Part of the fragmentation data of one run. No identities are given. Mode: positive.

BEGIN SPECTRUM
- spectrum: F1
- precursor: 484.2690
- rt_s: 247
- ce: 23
MZ           Intensity
-------------------------
57.026       21
99.116       23
101.019      19
116.874      25
201.187      21
209.242      19
221.844      21
447.827      30
484.276      100
END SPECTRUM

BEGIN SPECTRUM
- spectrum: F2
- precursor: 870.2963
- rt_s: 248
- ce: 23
MZ           Intensity
-------------------------
102.064      21
102.128      100
123.121      21
129.024      28
260.295      19
260.856      22
291.091      22
449.774      22
584.213      23
599.143      22
732.732      27
END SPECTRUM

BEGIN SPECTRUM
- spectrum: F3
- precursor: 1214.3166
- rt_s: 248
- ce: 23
MZ           Intensity
-------------------------
193.050      8
240.276      5
251.057      5
385.093      7
429.119      5
447.818      5
521.254      5
577.134      7
621.161      9
791.161      10
983.199      8
1197.286     100
1197.450     8
1198.294     9
END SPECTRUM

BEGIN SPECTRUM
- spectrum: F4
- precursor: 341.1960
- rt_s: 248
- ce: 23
MZ           Intensity
-------------------------
65.089       26
101.907      26
126.089      24
148.103      27
173.096      100
195.171      27
285.274      26
END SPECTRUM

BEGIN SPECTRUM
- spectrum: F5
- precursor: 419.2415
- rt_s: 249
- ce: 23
MZ           Intensity
-------------------------
119.978      5
180.136      4
257.903      4
295.766      5
362.679      5
363.172      7
419.240      100
END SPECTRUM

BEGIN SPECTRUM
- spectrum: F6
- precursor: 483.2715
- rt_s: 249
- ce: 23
MZ           Intensity
-------------------------
63.062       6
111.840      7
154.162      7
174.216      5
174.874      7
182.010      6
184.074      19
185.077      9
207.932      6
217.047      6
294.063      6
483.271      100
END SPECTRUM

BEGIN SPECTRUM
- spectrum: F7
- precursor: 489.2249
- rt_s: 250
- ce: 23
MZ           Intensity
-------------------------
195.930      3
333.701      4
418.997      5
489.225      100
END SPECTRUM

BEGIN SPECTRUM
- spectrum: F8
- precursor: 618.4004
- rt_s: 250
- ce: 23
MZ           Intensity
-------------------------
71.004       49
101.947      53
154.010      46
155.150      51
184.073      100
239.753      51
END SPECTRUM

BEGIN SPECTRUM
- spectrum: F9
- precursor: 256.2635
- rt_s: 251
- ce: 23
MZ           Intensity
-------------------------
256.263      100
END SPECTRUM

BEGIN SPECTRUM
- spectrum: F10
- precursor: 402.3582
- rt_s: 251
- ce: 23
MZ           Intensity
-------------------------
53.016       6
53.952       7
195.048      6
199.895      6
205.023      7
229.737      6
240.762      6
283.263      45
329.882      6
402.357      100
END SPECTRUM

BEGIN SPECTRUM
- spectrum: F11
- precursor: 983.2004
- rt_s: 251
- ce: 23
MZ           Intensity
-------------------------
983.200      100
END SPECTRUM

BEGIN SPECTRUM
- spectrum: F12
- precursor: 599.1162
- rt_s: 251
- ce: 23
MZ           Intensity
-------------------------
184.073      3
262.051      2
339.332      2
512.450      2
538.149      2
599.116      100
END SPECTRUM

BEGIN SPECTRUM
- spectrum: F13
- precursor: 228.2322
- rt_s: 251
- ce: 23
MZ           Intensity
-------------------------
228.232      100
END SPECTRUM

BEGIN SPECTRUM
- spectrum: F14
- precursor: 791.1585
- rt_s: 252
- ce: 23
MZ           Intensity
-------------------------
791.158      100
END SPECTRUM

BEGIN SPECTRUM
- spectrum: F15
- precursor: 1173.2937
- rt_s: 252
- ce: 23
MZ           Intensity
-------------------------
154.082      5
193.050      10
251.851      6
266.276      5
383.825      5
386.097      10
578.138      12
599.116      5
655.946      5
791.155      8
792.396      5
870.111      6
983.196      11
1156.269     100
END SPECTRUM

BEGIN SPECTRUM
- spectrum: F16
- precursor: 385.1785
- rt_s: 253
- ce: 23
MZ           Intensity
-------------------------
67.054       9
81.070       6
91.054       6
93.070       10
95.085       10
105.070      7
107.085      7
109.101      5
119.085      8
131.086      8
133.101      5
135.080      4
263.092      4
385.178      100
END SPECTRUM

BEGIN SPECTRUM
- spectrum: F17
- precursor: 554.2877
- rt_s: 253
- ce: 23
MZ           Intensity
-------------------------
75.946       6
78.936       6
206.189      7
209.080      6
261.133      6
308.129      6
413.268      100
END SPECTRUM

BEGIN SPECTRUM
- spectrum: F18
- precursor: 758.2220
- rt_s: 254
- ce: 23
MZ           Intensity
-------------------------
149.045      8
167.055      11
221.084      16
225.044      10
239.095      21
281.051      30
295.103      12
299.062      100
341.019      10
355.070      43
359.028      40
415.037      40
429.089      57
503.107      64
END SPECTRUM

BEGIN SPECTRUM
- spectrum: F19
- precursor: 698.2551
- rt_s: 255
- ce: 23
MZ           Intensity
-------------------------
101.114      23
108.866      23
171.170      27
221.084      63
239.095      30
295.103      78
299.061      33
329.318      22
369.122      100
371.362      23
454.111      29
630.208      40
END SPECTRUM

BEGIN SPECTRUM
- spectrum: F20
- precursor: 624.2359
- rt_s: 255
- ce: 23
MZ           Intensity
-------------------------
144.851      15
184.073      100
202.089      36
234.818      18
239.095      22
369.121      25
402.112      18
454.990      18
615.549      19
END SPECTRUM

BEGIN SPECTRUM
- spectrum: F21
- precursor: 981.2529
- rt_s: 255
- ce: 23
MZ           Intensity
-------------------------
193.050      12
223.988      4
271.183      4
385.093      8
386.096      12
387.097      6
396.668      4
791.154      7
963.230      5
964.227      100
END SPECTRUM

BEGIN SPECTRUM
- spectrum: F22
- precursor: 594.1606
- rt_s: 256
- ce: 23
MZ           Intensity
-------------------------
76.079       5
88.045       5
184.073      40
273.716      6
280.304      6
411.957      5
535.242      9
577.134      100
END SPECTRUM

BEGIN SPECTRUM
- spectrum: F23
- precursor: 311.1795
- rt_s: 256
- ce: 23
MZ           Intensity
-------------------------
55.035       57
91.054       90
107.049      100
107.071      56
217.786      55
233.133      63
268.153      54
311.181      89
END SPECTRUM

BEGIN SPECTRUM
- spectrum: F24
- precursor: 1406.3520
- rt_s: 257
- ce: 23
MZ           Intensity
-------------------------
193.050      8
202.089      10
243.302      5
381.169      5
383.218      6
385.091      8
454.113      5
504.083      6
577.131      7
969.655      6
983.201      9
1139.427     6
1175.245     11
1390.334     100
END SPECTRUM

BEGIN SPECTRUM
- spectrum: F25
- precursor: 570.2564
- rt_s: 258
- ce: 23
MZ           Intensity
-------------------------
133.086      3
167.980      2
184.073      43
371.228      5
509.204      6
552.348      2
570.256      100
END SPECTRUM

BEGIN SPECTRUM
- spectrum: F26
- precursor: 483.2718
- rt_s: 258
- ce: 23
MZ           Intensity
-------------------------
77.890       70
153.819      74
211.905      70
467.362      100
END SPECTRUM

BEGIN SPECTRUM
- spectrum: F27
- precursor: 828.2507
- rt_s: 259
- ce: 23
MZ           Intensity
-------------------------
139.119      5
143.089      5
144.872      5
193.050      12
206.999      4
215.754      4
331.290      5
811.223      100
END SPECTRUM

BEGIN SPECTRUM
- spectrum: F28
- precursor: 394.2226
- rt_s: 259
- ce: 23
MZ           Intensity
-------------------------
50.900       76
105.958      82
131.153      79
136.871      100
160.973      96
END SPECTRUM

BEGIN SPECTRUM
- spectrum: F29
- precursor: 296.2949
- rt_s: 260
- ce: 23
MZ           Intensity
-------------------------
78.037       4
155.805      5
257.993      4
296.295      100
END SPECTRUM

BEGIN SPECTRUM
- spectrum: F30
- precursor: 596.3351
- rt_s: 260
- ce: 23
MZ           Intensity
-------------------------
184.073      100
596.331      16
END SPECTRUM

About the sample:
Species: Homo sapiens
Acquired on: Thermo Orbitrap Exploris 240
Strain: HFF-hTERT fibroblasts
Material: cultured fibroblast cells
Treatment: HCMV infection (TB40/E-GFP)
Time: 24 hours post infection
Study: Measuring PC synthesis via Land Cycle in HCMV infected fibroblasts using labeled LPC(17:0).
